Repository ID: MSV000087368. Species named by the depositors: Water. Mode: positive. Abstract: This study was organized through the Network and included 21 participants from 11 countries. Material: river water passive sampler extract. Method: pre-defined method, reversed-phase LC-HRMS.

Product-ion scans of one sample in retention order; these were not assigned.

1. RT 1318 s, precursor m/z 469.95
strong (>30%): 443.3331
medium (5-30%): 89.0597 133.0852 164.9208 177.1085 283.1714 443.3065 444.3386 459.3086
weak (<5%): 239.1452 311.2988 443.2001 443.3597 445.3305 459.1702 460.3200

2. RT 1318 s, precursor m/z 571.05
strong (>30%): 89.0557 133.0836 164.9172 327.1949 531.2575 531.3869 547.3421 547.3749
medium (5-30%): 177.1066 180.8930 371.2291 515.2630 531.2316 532.3906 547.2042 547.2239 548.3640 561.4025

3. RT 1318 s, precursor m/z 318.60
strong (>30%): 312.3600
medium (5-30%): 57.0683 60.0796 161.0926 313.3557 313.3631 313.3730 313.3780
weak (<5%): 57.0662 57.0704 71.0835 81.0682 89.0544 89.0597 98.9821 98.9849 109.0997 133.0820 133.0853 135.0374 135.0423 135.0471 161.0961 162.0973 215.0271 311.1578 311.1653 311.2618 311.2891 311.2965 312.3327 312.3848 313.3855 314.3579 314.3679 314.3729

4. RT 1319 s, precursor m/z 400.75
strong (>30%): 89.0584 133.0820 133.0853 164.9155 164.9209 180.9025 184.8855 283.2567 283.2614 283.2661 301.1367 311.2916 311.2965 327.0757 393.2968 393.3024 393.3107
medium (5-30%): 164.9281 180.8912 184.8912 312.2955 385.2399 385.2454 385.2895 395.2815

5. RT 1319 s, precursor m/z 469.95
strong (>30%): 443.3363
medium (5-30%): 89.0597 133.0820 239.1453 283.1740 444.3389 445.3396 459.3029
weak (<5%): 164.9173 177.1086 180.8931 443.3067 459.1705 460.3143 465.3790

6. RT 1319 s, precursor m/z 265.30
strong (>30%): 213.0370 213.0412 241.0683 256.2612 256.2657
medium (5-30%): 55.0535 57.0651 57.0683 71.0824 71.0847 88.0741 121.0989 158.1502 158.1555 175.1115 184.0313 212.0261 214.0340 214.0381 214.0422 225.0299 225.0341 226.0377 226.0419 226.0461 239.0498 240.0602 240.0645 242.0697 243.0755 253.0667 253.0711 256.2500 257.2644 257.2690 257.2734

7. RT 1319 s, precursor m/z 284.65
strong (>30%): 89.0584
medium (5-30%): 55.0514 55.0535 57.0651 57.0673 57.0694 69.0682 71.0847 81.0657 83.0827 107.0827 109.0967 109.0997 121.0974 133.0820 133.0869 133.0950 133.0999 134.0945 164.9191 164.9227 201.0400 201.0440 201.0520 250.9651 266.9917 266.9986 279.0855 279.0949 282.2157
weak (<5%): 95.0841 100.0744 149.0211 177.1161 250.9585 279.1019

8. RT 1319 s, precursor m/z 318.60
strong (>30%): 312.3600
medium (5-30%): 60.0785 313.3557 313.3656
weak (<5%): 57.0683 57.0704 71.0847 81.0695 89.0557 89.0584 89.0610 98.9821 109.0967 109.0997 133.0820 133.0853 135.0374 135.0406 135.0439 161.0926 161.0961 161.0997 165.0453 215.0230 311.1628 311.2519 311.2891 311.2965 311.3039 312.3228 312.3277 312.3351 312.3897 313.3904 314.3654 314.3729

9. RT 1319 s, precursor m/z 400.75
strong (>30%): 89.0557 89.0584 109.0967 133.0836 164.9155 164.9191 184.8836 283.2614 301.1367 311.2816 311.2916 311.3015 312.2930 327.0808 369.1199 385.2895 393.2885 393.2968 393.3024 393.3107
medium (5-30%): 57.0694 133.0804 133.0999 184.8893 186.9143 385.2371 395.2201 399.1733 399.1818

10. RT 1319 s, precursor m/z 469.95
strong (>30%): 443.3363
medium (5-30%): 89.0584 133.0853 283.1763 444.3389 459.1705 459.3058
weak (<5%): 164.9191 177.1124 180.8931 239.1432 443.1974 445.3426 460.3143 461.1731 461.3057

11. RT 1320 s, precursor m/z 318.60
strong (>30%): 312.3620
medium (5-30%): 57.0682 60.0784 60.0806 135.0421 161.0941 313.3627 313.3677
weak (<5%): 71.0835 89.0569 89.0609 95.0840 98.9833 109.0981 133.0851 135.0372 152.0592 153.0701 161.0977 161.1013 177.0523 311.1549 311.1599 311.1648 311.2490 311.2565 311.2887 311.2936 311.3060 312.3298 312.3372 313.3229 314.3550 314.3650 314.3675 314.3724

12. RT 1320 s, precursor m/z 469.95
strong (>30%): 443.3357
medium (5-30%): 89.0583 133.0819 239.1494 283.1712 443.3062 444.3412 459.3083
weak (<5%): 164.9206 177.1084 445.3361 448.2618 459.1759 460.3076 460.3197
